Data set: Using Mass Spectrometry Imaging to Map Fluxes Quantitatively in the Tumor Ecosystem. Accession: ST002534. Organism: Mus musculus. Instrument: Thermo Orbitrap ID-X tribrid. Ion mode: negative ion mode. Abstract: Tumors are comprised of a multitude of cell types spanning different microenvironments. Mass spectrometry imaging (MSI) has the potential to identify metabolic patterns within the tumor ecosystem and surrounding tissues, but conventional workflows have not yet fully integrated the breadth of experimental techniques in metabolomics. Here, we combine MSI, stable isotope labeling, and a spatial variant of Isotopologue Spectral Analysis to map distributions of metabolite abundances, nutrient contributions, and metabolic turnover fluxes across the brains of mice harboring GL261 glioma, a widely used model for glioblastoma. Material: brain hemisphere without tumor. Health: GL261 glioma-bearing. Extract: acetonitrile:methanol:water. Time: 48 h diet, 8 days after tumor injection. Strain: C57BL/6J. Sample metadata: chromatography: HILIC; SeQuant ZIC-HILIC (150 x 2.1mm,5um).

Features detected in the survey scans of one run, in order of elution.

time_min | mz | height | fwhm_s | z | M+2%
8.58 | 202.079 | 2.8e3 | 5 | - | -
8.58 | 125.899 | 2.7e3 | 9 | - | -
8.58 | 132.029 | 2.7e3 | 9 | - | -
8.58 | 311.062 | 2.7e3 | 7 | - | -
8.58 | 133.032 | 2.7e3 | 15 | - | -
8.58 | 643.896 | 2.7e3 | 11 | - | -
8.58 | 388.877 | 2.4e3 | 9 | - | -
8.58 | 625.860 | 2.4e3 | 24 | - | -
8.58 | 666.856 | 2.4e3 | 28 | - | -
8.58 | 622.998 | 2.3e3 | 7 | - | -
8.58 | 111.020 | 2.2e3 | 9 | - | -
8.58 | 610.797 | 2.2e3 | 9 | - | -
8.58 | 158.925 | 2.1e3 | 28 | - | -
8.58 | 450.877 | 2.1e3 | 40 | - | -
8.58 | 388.868 | 2.1e3 | 11 | - | -
8.58 | 564.843 | 2.1e3 | 15 | - | -
8.58 | 149.047 | 2.0e3 | 17 | - | -
8.58 | 667.841 | 2.0e3 | 19 | - | -
8.58 | 746.815 | 2.0e3 | 15 | - | -
8.58 | 176.019 | 1.9e3 | 9 | - | -
8.58 | 538.855 | 1.7e3 | 19 | - | -
8.61 | 392.877 | 3.5e4 | 11 | - | -
8.61 | 128.035 | 1.4e4 | 17 | - | -
8.61 | 252.934 | 1.0e4 | 7 | - | -
8.61 | 194.906 | 1.0e4 | 7 | - | -
8.61 | 550.833 | 9.7e3 | 46 | - | -
8.61 | 87.009 | 6.9e3 | 13 | - | -
8.61 | 99.926 | 6.0e3 | 7 | - | -
8.61 | 175.025 | 5.8e3 | 7 | - | -
8.61 | 134.047 | 5.7e3 | 64 | - | -
8.61 | 85.030 | 5.2e3 | 21 | - | -
8.61 | 272.934 | 4.3e3 | 86 | - | -
8.61 | 370.997 | 4.2e3 | 5 | - | -
8.61 | 144.975 | 4.0e3 | 11 | - | -
8.61 | 99.020 | 3.9e3 | 82 | - | -
8.61 | 117.929 | 3.9e3 | 7 | - | -
8.61 | 608.885 | 3.9e3 | 21 | - | -
8.61 | 74.991 | 3.8e3 | 9 | - | -
8.61 | 212.913 | 3.7e3 | 49 | - | -
8.61 | 200.953 | 3.7e3 | 28 | - | -
